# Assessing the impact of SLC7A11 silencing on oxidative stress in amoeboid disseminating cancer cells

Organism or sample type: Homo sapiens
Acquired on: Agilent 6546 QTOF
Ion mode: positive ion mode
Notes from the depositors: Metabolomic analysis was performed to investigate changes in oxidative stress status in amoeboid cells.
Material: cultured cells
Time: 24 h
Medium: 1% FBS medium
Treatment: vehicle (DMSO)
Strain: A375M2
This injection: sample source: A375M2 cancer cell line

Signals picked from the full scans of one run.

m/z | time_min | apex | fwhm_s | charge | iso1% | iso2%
1006.876 | 10.48 | 1.3e4 | 12 | - | - | -
1150.578 | 10.48 | 9.2e3 | 10 | - | - | -
1014.747 | 10.48 | 9.1e3 | 11 | - | - | -
1159.501 | 10.48 | 8.6e3 | 10 | - | - | -
1150.719 | 10.48 | 8.5e3 | 6 | - | - | -
1159.431 | 10.48 | 8.1e3 | 9 | - | - | -
1082.468 | 10.48 | 7.5e3 | 11 | - | - | -
1153.423 | 10.48 | 5.5e3 | 6 | - | - | -
1063.514 | 10.48 | 5.5e3 | 5 | - | - | -
1074.027 | 10.48 | 5.4e3 | 8 | - | - | -
1248.464 | 10.48 | 5.4e3 | 12 | - | - | -
978.635 | 10.48 | 5.3e3 | 4 | - | - | -
1172.058 | 10.48 | 5.3e3 | 9 | - | - | -
1248.692 | 10.48 | 5.2e3 | 11 | - | - | -
1082.267 | 10.49 | 8.6e3 | 13 | - | - | -
1082.135 | 10.49 | 8.6e3 | 15 | - | - | -
1082.337 | 10.49 | 8.2e3 | 12 | - | - | -
1014.877 | 10.49 | 6.3e3 | 14 | - | - | -
757.441 | 10.49 | 6.0e3 | 4 | - | - | -
901.897 | 10.49 | 5.9e3 | 7 | - | - | -
486.228 | 10.49 | 5.7e3 | 4 | - | - | -
1017.812 | 10.49 | 5.4e3 | 7 | - | - | -
1082.541 | 10.49 | 5.2e3 | 12 | - | - | -
1076.862 | 10.49 | 5.1e3 | 8 | - | - | -
1014.631 | 10.51 | 9.0e3 | 9 | - | - | -
1014.825 | 10.51 | 7.0e3 | 8 | - | - | -
1014.696 | 10.51 | 6.9e3 | 12 | - | - | -
1082.526 | 10.51 | 6.6e3 | 11 | 1 | 62 | -
1159.219 | 10.51 | 5.9e3 | 13 | 2 | 101 | -
1159.357 | 10.51 | 5.8e3 | 17 | - | - | -
1159.641 | 10.51 | 5.6e3 | 7 | - | - | -
1073.604 | 10.51 | 4.9e3 | 10 | - | - | -
1082.201 | 10.53 | 7.7e3 | 13 | - | - | -
1159.575 | 10.53 | 7.7e3 | 8 | - | - | -
1082.406 | 10.53 | 7.3e3 | 20 | - | - | -
1014.625 | 10.53 | 6.9e3 | 12 | - | - | -
1014.561 | 10.53 | 6.5e3 | 11 | - | - | -
1082.351 | 10.53 | 5.3e3 | 8 | - | - | -
1159.419 | 10.54 | 5.8e3 | 8 | 2 | 73 | -
1159.289 | 10.54 | 4.9e3 | 11 | - | - | -
384.202 | 10.56 | 3.2e4 | 5 | 2 | 34 | -
745.412 | 10.56 | 2.1e4 | 6 | 1 | 38 | -
1159.512 | 10.56 | 6.1e3 | 11 | - | - | -
1085.524 | 10.56 | 5.6e3 | 11 | - | - | -
1093.997 | 10.56 | 5.5e3 | 11 | - | - | -
655.234 | 10.59 | 8.3e3 | 8 | - | - | -
1082.149 | 10.59 | 5.3e3 | 4 | - | - | -
196.915 | 10.61 | 9.0e3 | 22 | - | - | -
1082.276 | 10.61 | 5.1e3 | 14 | - | - | -
414.127 | 10.63 | 8.7e3 | 6 | - | - | -
214.926 | 10.64 | 1.1e4 | 14 | - | - | -
126.126 | 10.64 | 5.6e3 | 8 | - | - | -
269.109 | 10.64 | 5.4e3 | 16 | - | - | -
406.214 | 10.66 | 2.2e4 | 5 | 2 | 42 | -
789.439 | 10.66 | 1.2e4 | 5 | 1 | 50 | -
701.487 | 10.66 | 1.1e4 | 5 | - | - | -
184.041 | 10.68 | 1.1e4 | 15 | - | - | -
197.988 | 10.68 | 1.0e4 | 15 | - | - | -
181.096 | 10.68 | 5.6e3 | 7 | - | - | -
367.169 | 10.68 | 5.0e3 | 16 | - | - | -
326.129 | 10.69 | 2.7e4 | 5 | 1 | 18 | -
158.026 | 10.69 | 1.3e4 | 17 | - | - | -
386.135 | 10.69 | 1.0e4 | 5 | - | - | -
366.076 | 10.69 | 9.8e3 | 15 | - | - | -
295.112 | 10.69 | 9.4e3 | 10 | - | - | -
364.082 | 10.69 | 9.0e3 | 6 | - | - | -
202.051 | 10.69 | 8.9e3 | 13 | - | - | -
201.067 | 10.69 | 8.0e3 | 17 | - | - | -
231.049 | 10.69 | 7.1e3 | 14 | - | - | -
314.168 | 10.69 | 6.1e3 | 7 | - | - | -
166.046 | 10.69 | 6.0e3 | 30 | - | - | -
353.154 | 10.69 | 5.3e3 | 11 | - | - | -
370.095 | 10.71 | 3.2e4 | 6 | 1 | 19 | -
460.251 | 10.71 | 1.8e4 | 5 | - | - | -
291.092 | 10.71 | 1.7e4 | 7 | - | - | -
521.304 | 10.71 | 9.8e3 | 5 | - | - | -
305.108 | 10.71 | 8.1e3 | 7 | - | - | -
540.039 | 10.71 | 6.6e3 | 6 | - | - | -
213.085 | 10.71 | 5.2e3 | 14 | - | - | -
471.057 | 10.73 | 2.9e4 | 7 | 1 | 22 | -
143.080 | 10.73 | 1.6e4 | 7 | - | - | -
110.974 | 10.73 | 1.3e4 | 7 | - | - | -
251.100 | 10.73 | 1.2e4 | 7 | - | - | -
972.327 | 10.73 | 1.1e4 | 4 | 1 | 42 | -
325.122 | 10.73 | 1.0e4 | 7 | - | - | -
158.116 | 10.73 | 9.6e3 | 6 | - | - | -
509.003 | 10.73 | 8.7e3 | 6 | - | - | -
1130.464 | 10.73 | 8.3e3 | 4 | - | - | -
666.205 | 10.73 | 7.4e3 | 5 | - | - | -
515.021 | 10.73 | 6.6e3 | 6 | - | - | -
114.054 | 10.73 | 6.2e3 | 6 | - | - | -
535.259 | 10.73 | 4.9e3 | 4 | - | - | -
857.355 | 10.74 | 3.2e4 | 5 | 1 | 46 | -
557.251 | 10.74 | 2.3e4 | 5 | 1 | 38 | -
229.153 | 10.74 | 2.3e4 | 6 | - | - | -
596.261 | 10.74 | 1.8e4 | 4 | - | - | -
112.111 | 10.74 | 1.7e4 | 6 | - | - | -
551.234 | 10.74 | 1.6e4 | 5 | - | - | -
141.101 | 10.74 | 1.6e4 | 7 | - | - | -
574.280 | 10.74 | 1.4e4 | 6 | - | - | -
493.037 | 10.74 | 1.4e4 | 7 | - | - | -
183.148 | 10.74 | 1.4e4 | 6 | - | - | -
1113.483 | 10.74 | 1.1e4 | 5 | 1 | 73 | -
1135.477 | 10.74 | 1.1e4 | 4 | - | - | -
341.099 | 10.74 | 1.0e4 | 6 | - | - | -
317.085 | 10.74 | 9.5e3 | 5 | - | - | -
144.064 | 10.74 | 8.6e3 | 6 | - | - | -
950.342 | 10.74 | 8.0e3 | 4 | - | - | -
647.019 | 10.74 | 8.0e3 | 5 | - | - | -
363.081 | 10.74 | 7.0e3 | 6 | - | - | -
141.064 | 10.74 | 7.0e3 | 5 | - | - | -
694.203 | 10.74 | 6.7e3 | 5 | - | - | -
833.464 | 10.74 | 6.6e3 | 4 | - | - | -
623.975 | 10.74 | 5.6e3 | 14 | - | - | -
455.078 | 10.74 | 5.3e3 | 6 | - | - | -
761.988 | 10.74 | 5.0e3 | 11 | - | - | -
428.228 | 10.76 | 1.1e4 | 6 | 2 | 47 | -
212.036 | 10.76 | 9.8e3 | 13 | - | - | -
113.004 | 10.76 | 7.9e3 | 12 | - | - | -
128.069 | 10.76 | 6.6e3 | 13 | - | - | -
328.120 | 10.76 | 6.3e3 | 14 | - | - | -
348.235 | 10.78 | 2.5e4 | 8 | 1 | 20 | -
410.067 | 10.78 | 2.2e4 | 14 | - | - | -
265.102 | 10.78 | 1.5e4 | 14 | 1 | 26 | -
398.074 | 10.78 | 1.0e4 | 5 | - | - | -
370.217 | 10.78 | 9.9e3 | 8 | - | - | -
531.214 | 10.78 | 8.7e3 | 5 | - | - | -
461.232 | 10.78 | 8.2e3 | 8 | - | - | -
360.119 | 10.78 | 5.3e3 | 4 | - | - | -
323.143 | 10.79 | 8.1e3 | 15 | - | - | -
592.042 | 10.79 | 5.1e3 | 13 | - | - | -
283.149 | 10.81 | 6.5e3 | 16 | - | - | -
478.052 | 10.81 | 6.0e3 | 14 | - | - | -
586.028 | 10.83 | 1.7e4 | 15 | - | - | -
260.183 | 10.83 | 9.5e3 | 5 | - | - | -
608.007 | 10.83 | 9.4e3 | 16 | - | - | -
411.070 | 10.83 | 5.6e3 | 12 | - | - | -
533.303 | 10.83 | 5.6e3 | 4 | - | - | -
350.099 | 10.83 | 5.3e3 | 11 | - | - | -
705.209 | 10.84 | 8.1e3 | 22 | - | - | -
909.561 | 10.84 | 5.4e3 | 7 | - | - | -
655.234 | 10.86 | 5.1e3 | 4 | - | - | -
921.964 | 10.88 | 5.8e3 | 7 | - | - | -
868.724 | 10.88 | 5.6e3 | 8 | - | - | -
493.037 | 10.89 | 9.5e3 | 6 | - | - | -
363.079 | 10.89 | 7.0e3 | 4 | - | - | -
325.121 | 10.89 | 5.7e3 | 5 | - | - | -
922.064 | 10.89 | 5.5e3 | 6 | - | - | -
930.777 | 10.89 | 4.9e3 | 7 | - | - | -
295.149 | 10.89 | 4.8e3 | 25 | - | - | -
300.335 | 10.91 | 2.7e4 | 7 | - | - | -
557.251 | 10.91 | 1.9e4 | 5 | - | - | -
701.488 | 10.91 | 1.6e4 | 6 | 1 | 44 | -
574.280 | 10.91 | 1.4e4 | 5 | - | - | -
169.132 | 10.91 | 1.2e4 | 6 | - | - | -
596.262 | 10.91 | 9.5e3 | 4 | - | - | -
1002.146 | 10.91 | 8.0e3 | 5 | - | - | -
317.084 | 10.91 | 7.5e3 | 4 | - | - | -
573.216 | 10.91 | 7.2e3 | 4 | - | - | -
1002.215 | 10.91 | 6.8e3 | 6 | - | - | -
209.090 | 10.91 | 6.8e3 | 9 | - | - | -
362.129 | 10.91 | 6.4e3 | 4 | - | - | -
138.090 | 10.91 | 5.1e3 | 5 | - | - | -
295.094 | 10.93 | 2.6e4 | 6 | - | - | -
579.233 | 10.93 | 2.2e4 | 5 | - | - | -
471.057 | 10.93 | 2.1e4 | 6 | - | - | -
857.355 | 10.93 | 2.1e4 | 4 | - | - | -
112.111 | 10.93 | 1.5e4 | 6 | - | - | -
127.057 | 10.93 | 1.5e4 | 7 | - | - | -
113.070 | 10.93 | 1.4e4 | 9 | - | - | -
183.148 | 10.93 | 1.4e4 | 6 | - | - | -
551.234 | 10.93 | 1.3e4 | 4 | - | - | -
1113.481 | 10.93 | 1.1e4 | 6 | - | - | -
229.152 | 10.93 | 1.1e4 | 6 | - | - | -
297.162 | 10.93 | 8.9e3 | 10 | - | - | -
1129.461 | 10.93 | 8.8e3 | 5 | - | - | -
416.224 | 10.93 | 8.6e3 | 5 | - | - | -
183.111 | 10.93 | 8.4e3 | 5 | - | - | -
144.064 | 10.93 | 6.3e3 | 6 | - | - | -
141.065 | 10.93 | 5.8e3 | 4 | - | - | -
165.062 | 10.93 | 5.5e3 | 4 | - | - | -
125.070 | 10.94 | 1.1e4 | 5 | - | - | -
930.756 | 10.94 | 5.1e3 | 4 | - | - | -
369.106 | 10.96 | 8.0e3 | 4 | - | - | -
326.128 | 10.98 | 2.0e4 | 7 | - | - | -
370.095 | 10.98 | 1.3e4 | 7 | - | - | -
113.004 | 10.98 | 5.9e3 | 4 | - | - | -
212.036 | 10.98 | 5.5e3 | 4 | - | - | -
197.988 | 10.98 | 4.9e3 | 4 | - | - | -
277.113 | 10.99 | 3.1e4 | 5 | - | - | -
255.131 | 10.99 | 9.2e3 | 6 | - | - | -
216.121 | 11.01 | 1.1e4 | 5 | - | - | -
304.209 | 11.03 | 2.3e4 | 6 | - | - | -
857.456 | 11.04 | 1.3e4 | 5 | 1 | 54 | -
879.437 | 11.06 | 1.3e4 | 6 | 1 | 64 | -
386.134 | 11.08 | 6.4e3 | 4 | - | - | -
533.302 | 11.09 | 7.5e3 | 4 | - | - | -
246.932 | 11.14 | 4.8e3 | 24 | - | - | -
273.164 | 11.16 | 3.0e4 | 8 | 1 | 15 | -
304.151 | 11.16 | 9.1e3 | 4 | - | - | -
304.209 | 11.19 | 1.5e4 | 6 | - | - | -
412.858 | 11.19 | 1.1e4 | 25 | - | - | -
275.103 | 11.21 | 7.1e3 | 4 | - | - | -
987.741 | 11.21 | 5.9e3 | 7 | - | - | -
297.085 | 11.23 | 1.3e4 | 6 | - | - | -
120.079 | 11.24 | 6.2e3 | 12 | - | - | -
309.124 | 11.28 | 1.6e4 | 12 | - | - | -
386.128 | 11.29 | 1.1e4 | 5 | - | - | -
295.149 | 11.33 | 7.0e3 | 8 | - | - | -
353.114 | 11.33 | 7.0e3 | 8 | - | - | -
130.064 | 11.34 | 3.2e4 | 5 | - | - | -
144.079 | 11.34 | 3.0e4 | 6 | - | - | -
143.071 | 11.34 | 2.5e4 | 5 | - | - | -
117.056 | 11.34 | 1.9e4 | 6 | - | - | -
321.127 | 11.34 | 1.5e4 | 4 | - | - | -
374.105 | 11.34 | 1.4e4 | 7 | - | - | -
142.064 | 11.34 | 1.4e4 | 5 | - | - | -
170.058 | 11.34 | 1.3e4 | 5 | - | - | -
199.070 | 11.34 | 8.9e3 | 5 | - | - | -
302.097 | 11.34 | 8.7e3 | 4 | - | - | -
368.088 | 11.34 | 5.9e3 | 4 | - | - | -
158.082 | 11.36 | 3.0e4 | 6 | - | - | -
115.053 | 11.36 | 2.1e4 | 5 | - | - | -
544.051 | 11.36 | 8.5e3 | 5 | - | - | -
488.245 | 11.38 | 9.6e3 | 5 | - | - | -
456.823 | 11.38 | 6.5e3 | 21 | - | - | -
239.965 | 11.38 | 5.1e3 | 24 | - | - | -
390.878 | 11.39 | 2.6e4 | 9 | - | - | -
116.940 | 11.39 | 2.2e4 | 25 | - | - | -
298.868 | 11.39 | 1.9e4 | 24 | - | - | -
428.825 | 11.39 | 1.5e4 | 20 | - | - | -
510.226 | 11.39 | 1.1e4 | 4 | - | - | -
218.887 | 11.39 | 8.9e3 | 19 | - | - | -
258.879 | 11.39 | 7.6e3 | 20 | - | - | -
252.863 | 11.39 | 6.7e3 | 12 | - | - | -
450.807 | 11.39 | 6.5e3 | 22 | - | - | -
304.884 | 11.39 | 5.9e3 | 21 | - | - | -
118.927 | 11.39 | 5.7e3 | 23 | - | - | -
320.849 | 11.39 | 5.4e3 | 16 | - | - | -
282.890 | 11.39 | 5.4e3 | 26 | - | - | -
719.230 | 11.46 | 2.9e4 | 4 | - | - | -
169.095 | 11.46 | 2.6e4 | 6 | - | - | -
318.109 | 11.46 | 9.3e3 | 4 | - | - | -
136.041 | 11.46 | 8.3e3 | 5 | - | - | -
352.123 | 11.54 | 3.1e4 | 6 | - | - | -
158.082 | 11.54 | 1.9e4 | 5 | - | - | -
132.079 | 11.54 | 1.8e4 | 5 | - | - | -
103.053 | 11.54 | 1.6e4 | 5 | - | - | -
146.058 | 11.54 | 1.4e4 | 5 | - | - | -
144.079 | 11.54 | 1.2e4 | 4 | - | - | -
117.056 | 11.54 | 1.1e4 | 4 | - | - | -
130.063 | 11.56 | 2.1e4 | 6 | - | - | -
299.107 | 11.56 | 2.0e4 | 7 | - | - | -
313.112 | 11.56 | 1.3e4 | 5 | - | - | -
1469.100 | 11.56 | 5.9e3 | 8 | - | - | -
1499.971 | 11.59 | 5.9e3 | 10 | - | - | -
1434.179 | 11.63 | 5.9e3 | 8 | - | - | -
1373.484 | 11.69 | 5.9e3 | 10 | - | - | -
1509.297 | 11.78 | 5.6e3 | 6 | - | - | -
1461.658 | 11.81 | 6.7e3 | 9 | - | - | -
324.046 | 11.88 | 1.5e4 | 6 | - | - | -
1400.152 | 11.91 | 5.7e3 | 6 | - | - | -
353.217 | 11.93 | 2.7e4 | 5 | - | - | -
162.125 | 11.94 | 1.1e4 | 4 | - | - | -
103.052 | 12.03 | 3.3e4 | 5 | - | - | -
104.048 | 12.03 | 2.7e4 | 6 | - | - | -
126.053 | 12.03 | 2.7e4 | 6 | - | - | -
130.063 | 12.03 | 2.5e4 | 6 | - | - | -
117.055 | 12.03 | 1.5e4 | 5 | - | - | -
505.036 | 12.03 | 9.4e3 | 4 | - | - | -
203.115 | 12.03 | 7.4e3 | 4 | - | - | -
1643.186 | 12.03 | 5.4e3 | 6 | - | - | -
146.094 | 12.04 | 2.0e4 | 5 | - | - | -
372.146 | 12.04 | 1.4e4 | 4 | - | - | -
172.073 | 12.04 | 1.4e4 | 5 | - | - | -
1493.827 | 12.06 | 4.9e3 | 10 | - | - | -
1452.755 | 12.08 | 5.2e3 | 11 | - | - | -
331.204 | 12.16 | 1.0e4 | 12 | - | - | -
328.326 | 12.21 | 1.1e4 | 5 | - | - | -
1576.763 | 12.24 | 5.0e3 | 9 | - | - | -
229.137 | 12.38 | 1.6e4 | 5 | - | - | -
318.137 | 12.38 | 1.4e4 | 6 | - | - | -
929.575 | 12.40 | 3.0e4 | 10 | - | - | -
1278.290 | 12.40 | 2.4e4 | 7 | - | - | -
931.661 | 12.40 | 1.7e4 | 7 | - | - | -
1138.252 | 12.40 | 1.6e4 | 8 | 3 | 112 | -
929.939 | 12.40 | 1.4e4 | 8 | - | - | -
1299.786 | 12.40 | 1.3e4 | 11 | 2 | 83 | -
852.195 | 12.40 | 1.3e4 | 7 | - | - | -
854.025 | 12.40 | 1.2e4 | 5 | - | - | -
852.027 | 12.40 | 1.1e4 | 7 | 3 | 83 | -
1025.029 | 12.40 | 1.1e4 | 9 | - | - | -
1026.722 | 12.40 | 1.1e4 | 7 | - | - | -
1140.689 | 12.40 | 1.1e4 | 7 | - | - | -
1140.239 | 12.40 | 1.1e4 | 7 | 3 | 131 | -
931.293 | 12.40 | 9.9e3 | 4 | - | - | -
854.192 | 12.40 | 9.8e3 | 4 | - | - | -
1459.874 | 12.40 | 9.7e3 | 6 | 1 | 88 | -
1278.520 | 12.40 | 9.4e3 | 9 | - | - | -
1283.142 | 12.40 | 9.2e3 | 7 | - | - | -
1463.319 | 12.40 | 9.0e3 | 13 | - | - | -
1023.031 | 12.40 | 9.0e3 | 6 | - | - | -
1155.689 | 12.40 | 8.9e3 | 4 | - | - | -
933.656 | 12.40 | 8.8e3 | 6 | - | - | -
1463.592 | 12.40 | 8.2e3 | 9 | - | - | -
1300.167 | 12.40 | 7.8e3 | 13 | - | - | -
1459.759 | 12.40 | 7.7e3 | 7 | - | - | -
1026.421 | 12.40 | 7.7e3 | 10 | 2 | 167 | -
1466.452 | 12.40 | 7.5e3 | 14 | - | - | -
1465.598 | 12.40 | 7.4e3 | 5 | 1 | 81 | -
1466.043 | 12.40 | 7.4e3 | 9 | - | - | -
1485.455 | 12.40 | 7.1e3 | 6 | - | - | -
1302.766 | 12.40 | 7.0e3 | 10 | - | - | -
1463.474 | 12.40 | 6.7e3 | 10 | - | - | -
1042.318 | 12.40 | 6.6e3 | 7 | - | - | -
1304.389 | 12.40 | 6.3e3 | 7 | - | - | -
1278.087 | 12.40 | 6.2e3 | 7 | 3 | 228 | -
1302.514 | 12.40 | 5.5e3 | 6 | - | - | -
1310.258 | 12.40 | 5.1e3 | 7 | - | - | -
1022.629 | 12.41 | 3.1e4 | 8 | - | - | -
929.754 | 12.41 | 2.9e4 | 8 | - | - | -
1022.328 | 12.41 | 2.9e4 | 8 | 2 | 73 | -
1277.530 | 12.41 | 2.8e4 | 7 | 2 | 126 | -
929.664 | 12.41 | 2.7e4 | 9 | - | - | -
1135.696 | 12.41 | 2.5e4 | 9 | 3 | 183 | -
929.483 | 12.41 | 2.5e4 | 6 | - | - | -
1022.227 | 12.41 | 2.4e4 | 8 | 2 | 126 | -
929.843 | 12.41 | 2.3e4 | 7 | - | - | -
1460.322 | 12.41 | 2.2e4 | 7 | - | - | -
1024.527 | 12.41 | 2.2e4 | 6 | - | - | -
1024.627 | 12.41 | 2.1e4 | 9 | - | - | -
1024.726 | 12.41 | 2.0e4 | 9 | - | - | -
190.083 | 12.41 | 2.0e4 | 5 | - | - | -
1460.180 | 12.41 | 1.9e4 | 9 | - | - | -
929.394 | 12.41 | 1.9e4 | 7 | - | - | -
1024.827 | 12.41 | 1.9e4 | 8 | - | - | -
1460.033 | 12.41 | 1.9e4 | 7 | 1 | 39 | -
1138.362 | 12.41 | 1.9e4 | 8 | - | - | -
1460.461 | 12.41 | 1.9e4 | 8 | - | - | -
931.572 | 12.41 | 1.8e4 | 7 | - | - | -
1278.407 | 12.41 | 1.8e4 | 7 | - | - | -
931.753 | 12.41 | 1.7e4 | 6 | - | - | -
1022.930 | 12.41 | 1.7e4 | 7 | - | - | -
1280.778 | 12.41 | 1.6e4 | 8 | - | - | -
1460.604 | 12.41 | 1.6e4 | 11 | - | - | -
1280.665 | 12.41 | 1.6e4 | 8 | - | - | -
1138.694 | 12.41 | 1.4e4 | 8 | - | - | -
1277.399 | 12.41 | 1.4e4 | 9 | - | - | -
931.389 | 12.41 | 1.4e4 | 7 | - | - | -
1280.648 | 12.41 | 1.4e4 | 9 | - | - | -
1280.406 | 12.41 | 1.3e4 | 8 | 2 | 92 | -
929.384 | 12.41 | 1.3e4 | 11 | - | - | -
1280.533 | 12.41 | 1.3e4 | 7 | - | - | -
852.277 | 12.41 | 1.3e4 | 8 | - | - | -
931.841 | 12.41 | 1.3e4 | 5 | - | - | -
1022.127 | 12.41 | 1.2e4 | 8 | 1 | 55 | -
930.029 | 12.41 | 1.2e4 | 7 | - | - | -
1022.241 | 12.41 | 1.2e4 | 8 | - | - | -
1277.415 | 12.41 | 1.2e4 | 10 | 1 | 121 | -
1024.424 | 12.41 | 1.2e4 | 8 | 2 | 138 | -
1138.139 | 12.41 | 1.1e4 | 5 | 3 | 167 | -
1155.355 | 12.41 | 1.1e4 | 8 | - | - | -
1155.473 | 12.41 | 1.1e4 | 7 | - | - | -
1459.743 | 12.41 | 1.0e4 | 6 | 1 | 126 | -
1463.453 | 12.41 | 1.0e4 | 9 | - | - | -
1155.801 | 12.41 | 1.0e4 | 4 | - | - | -
1026.323 | 12.41 | 1.0e4 | 5 | 2 | 93 | -
1299.770 | 12.41 | 9.9e3 | 11 | 2 | 107 | -
1140.133 | 12.41 | 9.8e3 | 4 | 1 | 75 | -
1024.326 | 12.41 | 9.4e3 | 6 | - | - | -
1155.588 | 12.41 | 9.4e3 | 12 | - | - | -
1040.028 | 12.41 | 9.2e3 | 4 | - | - | -
1466.159 | 12.41 | 8.8e3 | 5 | - | - | -
1281.024 | 12.41 | 8.7e3 | 5 | - | - | -
1281.043 | 12.41 | 8.7e3 | 6 | - | - | -
1140.466 | 12.41 | 8.5e3 | 9 | 3 | 122 | -
933.567 | 12.41 | 8.4e3 | 6 | - | - | -
1025.125 | 12.41 | 8.2e3 | 5 | - | - | -
1159.799 | 12.41 | 8.1e3 | 5 | - | - | -
1024.946 | 12.41 | 8.0e3 | 6 | - | - | -
1463.332 | 12.41 | 8.0e3 | 4 | - | - | -
1282.792 | 12.41 | 7.9e3 | 4 | 2 | 120 | -
1465.880 | 12.41 | 7.9e3 | 7 | - | - | -
1143.359 | 12.41 | 7.8e3 | 8 | - | - | -
1140.019 | 12.41 | 7.6e3 | 8 | 3 | 159 | -
1304.271 | 12.41 | 7.2e3 | 6 | 2 | 85 | -
1296.148 | 12.41 | 6.7e3 | 11 | - | - | -
1305.154 | 12.41 | 6.6e3 | 9 | - | - | -
1485.318 | 12.41 | 6.5e3 | 10 | - | - | -
1463.738 | 12.41 | 6.5e3 | 6 | - | - | -
1463.190 | 12.41 | 6.4e3 | 6 | - | - | -
1305.270 | 12.41 | 5.5e3 | 5 | - | - | -
1026.017 | 12.41 | 5.5e3 | 4 | 2 | 189 | -
1277.658 | 12.43 | 2.8e4 | 9 | 2 | 102 | -
372.146 | 12.43 | 2.3e4 | 6 | - | - | -
1135.586 | 12.43 | 1.4e4 | 8 | 3 | 319 | -
1459.893 | 12.43 | 1.3e4 | 9 | 1 | 72 | -
931.479 | 12.43 | 1.3e4 | 8 | - | - | -
1299.905 | 12.43 | 1.2e4 | 8 | - | - | -
1026.129 | 12.43 | 1.2e4 | 4 | 2 | 68 | -
